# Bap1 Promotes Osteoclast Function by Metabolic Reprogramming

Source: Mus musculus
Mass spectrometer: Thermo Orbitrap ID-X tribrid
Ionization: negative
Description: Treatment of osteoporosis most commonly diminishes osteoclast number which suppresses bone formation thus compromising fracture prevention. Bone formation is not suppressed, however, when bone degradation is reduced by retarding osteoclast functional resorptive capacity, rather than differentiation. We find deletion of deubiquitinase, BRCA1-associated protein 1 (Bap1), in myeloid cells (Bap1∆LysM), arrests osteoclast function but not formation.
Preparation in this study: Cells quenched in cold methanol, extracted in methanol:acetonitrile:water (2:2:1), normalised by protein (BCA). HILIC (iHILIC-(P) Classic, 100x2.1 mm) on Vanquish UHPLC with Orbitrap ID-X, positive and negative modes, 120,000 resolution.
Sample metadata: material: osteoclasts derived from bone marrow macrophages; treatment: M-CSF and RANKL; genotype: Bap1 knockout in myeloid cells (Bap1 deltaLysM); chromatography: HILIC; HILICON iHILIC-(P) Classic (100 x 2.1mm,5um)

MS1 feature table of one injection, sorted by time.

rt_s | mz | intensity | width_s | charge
710 | 498.905 | 8.8e3 | 10 | -
710 | 559.809 | 8.5e3 | 9 | -
710 | 378.924 | 8.1e3 | 9 | -
710 | 399.886 | 8.1e3 | 12 | -
710 | 632.796 | 6.8e3 | 5 | -
710 | 564.869 | 6.7e3 | 7 | -
710 | 165.973 | 6.3e3 | 9 | -
710 | 508.850 | 6.3e3 | 7 | -
710 | 377.909 | 6.2e3 | 7 | -
710 | 295.405 | 6.1e3 | 10 | -
710 | 108.007 | 5.9e3 | 9 | -
710 | 280.921 | 5.5e3 | 23 | -
710 | 226.979 | 5.2e3 | 17 | -
710 | 80.012 | 4.9e3 | 12 | -
710 | 354.924 | 4.9e3 | 12 | -
710 | 242.945 | 3.6e3 | 12 | -
710 | 139.051 | 3.1e3 | 207 | -
712 | 140.978 | 3.9e4 | 14 | -
712 | 178.934 | 3.8e4 | 5 | -
712 | 128.981 | 2.8e4 | 14 | -
712 | 127.001 | 2.5e4 | 15 | -
712 | 100.988 | 2.0e4 | 12 | -
712 | 227.948 | 1.6e4 | 14 | -
712 | 124.002 | 1.5e4 | 14 | -
712 | 232.966 | 1.4e4 | 16 | -
712 | 228.958 | 1.3e4 | 14 | -
712 | 81.991 | 1.3e4 | 14 | -
712 | 166.962 | 1.3e4 | 15 | -
712 | 144.979 | 1.1e4 | 9 | -
712 | 173.497 | 1.0e4 | 10 | -
712 | 278.942 | 9.8e3 | 23 | -
712 | 498.900 | 9.5e3 | 10 | -
712 | 628.831 | 9.3e3 | 9 | -
712 | 248.961 | 9.0e3 | 14 | -
712 | 162.965 | 7.7e3 | 10 | -
712 | 166.963 | 6.8e3 | 15 | -
712 | 335.931 | 6.6e3 | 12 | -
712 | 124.983 | 5.9e3 | 19 | -
712 | 109.986 | 5.7e3 | 19 | -
712 | 118.952 | 5.7e3 | 12 | -
712 | 166.982 | 5.6e3 | 17 | -
712 | 144.980 | 5.4e3 | 15 | -
712 | 356.375 | 5.4e3 | 7 | -
712 | 166.965 | 4.3e3 | 10 | -
712 | 82.975 | 3.2e3 | 19 | -
712 | 74.991 | 3.0e3 | 45 | -
712 | 144.981 | 2.9e3 | 21 | -
713 | 147.963 | 3.6e4 | 9 | -
713 | 628.774 | 3.3e4 | 10 | -
713 | 498.847 | 3.0e4 | 10 | -
713 | 122.966 | 2.7e4 | 23 | -
713 | 628.764 | 2.4e4 | 10 | -
713 | 562.801 | 2.3e4 | 10 | -
713 | 734.738 | 2.1e4 | 7 | -
713 | 562.794 | 2.0e4 | 9 | -
713 | 383.855 | 1.6e4 | 9 | -
713 | 604.812 | 1.5e4 | 9 | -
713 | 363.888 | 1.5e4 | 7 | -
713 | 250.940 | 1.4e4 | 12 | -
713 | 500.823 | 1.3e4 | 10 | -
713 | 166.954 | 1.2e4 | 19 | -
713 | 538.835 | 1.2e4 | 10 | -
713 | 474.886 | 1.2e4 | 9 | -
713 | 396.875 | 1.1e4 | 9 | -
713 | 416.869 | 1.1e4 | 14 | -
713 | 620.777 | 1.0e4 | 12 | -
713 | 309.894 | 1.0e4 | 14 | -
713 | 620.787 | 9.4e3 | 14 | -
713 | 372.877 | 8.7e3 | 10 | -
713 | 144.979 | 8.6e3 | 19 | -
713 | 336.901 | 8.6e3 | 12 | -
713 | 144.972 | 8.2e3 | 17 | -
713 | 399.882 | 7.8e3 | 10 | -
713 | 109.041 | 6.9e3 | 56 | -
713 | 182.005 | 6.3e3 | 12 | -
713 | 378.922 | 5.9e3 | 16 | -
713 | 564.877 | 5.3e3 | 12 | -
713 | 286.925 | 3.8e3 | 12 | -
713 | 134.973 | 3.8e3 | 19 | -
713 | 253.963 | 3.7e3 | 12 | -
713 | 74.962 | 3.4e3 | 12 | -
713 | 434.869 | 3.1e3 | 14 | -
715 | 432.875 | 3.2e4 | 10 | -
715 | 456.832 | 3.0e4 | 12 | -
715 | 363.859 | 2.5e4 | 10 | -
715 | 644.748 | 2.2e4 | 9 | -
715 | 538.777 | 2.1e4 | 10 | -
715 | 472.806 | 1.7e4 | 12 | -
715 | 269.901 | 1.4e4 | 10 | -
715 | 312.893 | 1.2e4 | 10 | -
715 | 293.899 | 1.1e4 | 10 | -
715 | 253.906 | 8.9e3 | 9 | -
715 | 500.827 | 8.6e3 | 9 | -
715 | 408.912 | 8.5e3 | 12 | -
715 | 378.865 | 7.8e3 | 10 | -
715 | 328.907 | 7.3e3 | 12 | -
715 | 99.008 | 6.4e3 | 12 | -
715 | 668.767 | 5.9e3 | 7 | -
715 | 604.803 | 5.6e3 | 12 | -
715 | 131.968 | 5.4e3 | 19 | -
715 | 530.850 | 2.9e3 | 14 | -
717 | 408.856 | 4.0e4 | 15 | -
717 | 284.898 | 3.9e4 | 12 | -
717 | 118.958 | 3.3e4 | 7 | -
717 | 424.828 | 2.6e4 | 10 | 1
717 | 266.914 | 2.5e4 | 12 | -
717 | 272.901 | 2.3e4 | 12 | -
717 | 538.783 | 2.3e4 | 12 | -
717 | 472.810 | 2.3e4 | 10 | -
717 | 498.842 | 2.0e4 | 14 | -
717 | 578.775 | 1.9e4 | 9 | -
717 | 371.847 | 1.5e4 | 10 | -
717 | 180.932 | 1.4e4 | 15 | -
717 | 644.738 | 1.3e4 | 9 | -
717 | 368.920 | 1.2e4 | 7 | -
717 | 200.942 | 1.1e4 | 14 | -
717 | 554.814 | 1.1e4 | 9 | -
717 | 516.801 | 1.0e4 | 9 | -
717 | 156.991 | 1.0e4 | 16 | -
717 | 198.963 | 9.6e3 | 10 | -
717 | 359.870 | 8.6e3 | 10 | -
717 | 264.935 | 8.5e3 | 12 | -
717 | 302.948 | 8.0e3 | 14 | -
717 | 750.713 | 7.2e3 | 9 | -
717 | 434.812 | 7.0e3 | 9 | -
717 | 328.867 | 6.6e3 | 10 | -
717 | 766.687 | 6.6e3 | 9 | -
717 | 660.722 | 6.5e3 | 10 | -
717 | 222.943 | 6.2e3 | 12 | -
717 | 285.932 | 5.5e3 | 7 | -
717 | 182.936 | 4.8e3 | 12 | -
717 | 490.861 | 4.6e3 | 10 | -
717 | 340.859 | 3.9e3 | 14 | -
717 | 142.975 | 2.9e3 | 16 | -
717 | 425.329 | 2.9e3 | 7 | -
718 | 392.882 | 3.0e4 | 12 | -
718 | 448.848 | 2.4e4 | 10 | -
718 | 304.870 | 2.1e4 | 12 | -
718 | 244.932 | 2.0e4 | 14 | -
718 | 554.756 | 1.7e4 | 7 | -
718 | 206.929 | 1.5e4 | 16 | -
718 | 173.495 | 1.5e4 | 19 | -
718 | 514.821 | 1.4e4 | 12 | -
718 | 144.954 | 1.4e4 | 23 | -
718 | 163.937 | 1.3e4 | 12 | -
718 | 196.983 | 1.3e4 | 16 | -
718 | 363.861 | 1.3e4 | 14 | -
718 | 187.934 | 1.1e4 | 14 | -
718 | 260.906 | 1.1e4 | 16 | -
718 | 139.975 | 8.7e3 | 16 | -
718 | 532.775 | 8.2e3 | 7 | -
718 | 594.749 | 7.7e3 | 10 | -
718 | 262.955 | 7.4e3 | 14 | -
718 | 242.952 | 7.1e3 | 10 | -
718 | 660.711 | 7.0e3 | 9 | -
718 | 218.927 | 6.7e3 | 12 | -
718 | 260.937 | 6.1e3 | 14 | -
718 | 160.953 | 5.7e3 | 18 | -
718 | 636.760 | 5.5e3 | 10 | -
718 | 203.929 | 5.4e3 | 14 | -
718 | 434.816 | 4.9e3 | 10 | -
718 | 93.019 | 4.3e3 | 12 | -
718 | 676.696 | 4.0e3 | 14 | -
718 | 410.854 | 3.8e3 | 9 | -
718 | 262.884 | 2.6e3 | 11 | -
718 | 652.735 | 2.2e3 | 9 | -
720 | 95.986 | 3.6e4 | 10 | -
720 | 194.908 | 3.5e4 | 14 | -
720 | 448.791 | 3.4e4 | 12 | -
720 | 382.818 | 3.1e4 | 12 | -
720 | 166.936 | 2.7e4 | 16 | -
720 | 262.878 | 2.4e4 | 14 | -
720 | 83.025 | 2.2e4 | 23 | -
720 | 282.888 | 1.2e4 | 10 | -
720 | 554.749 | 1.1e4 | 12 | -
720 | 488.785 | 1.0e4 | 10 | -
720 | 464.761 | 9.2e3 | 9 | -
720 | 530.796 | 8.7e3 | 10 | -
720 | 464.823 | 8.5e3 | 10 | -
720 | 530.789 | 8.3e3 | 10 | -
720 | 368.842 | 8.2e3 | 12 | -
720 | 288.875 | 7.5e3 | 12 | -
720 | 464.819 | 7.4e3 | 10 | -
720 | 440.802 | 7.2e3 | 10 | -
720 | 379.832 | 6.6e3 | 7 | -
720 | 570.731 | 6.5e3 | 11 | -
720 | 570.788 | 6.4e3 | 9 | -
720 | 398.791 | 6.4e3 | 11 | -
720 | 384.894 | 6.1e3 | 14 | -
720 | 384.816 | 5.6e3 | 12 | -
720 | 570.722 | 5.4e3 | 7 | -
720 | 196.906 | 5.0e3 | 14 | -
720 | 96.978 | 4.9e3 | 30 | -
720 | 344.881 | 4.7e3 | 14 | -
720 | 556.755 | 4.4e3 | 9 | -
720 | 306.868 | 4.0e3 | 11 | -
720 | 408.914 | 3.5e3 | 9 | -
722 | 276.854 | 3.8e4 | 12 | -
722 | 448.788 | 2.5e4 | 10 | -
722 | 196.926 | 1.9e4 | 16 | -
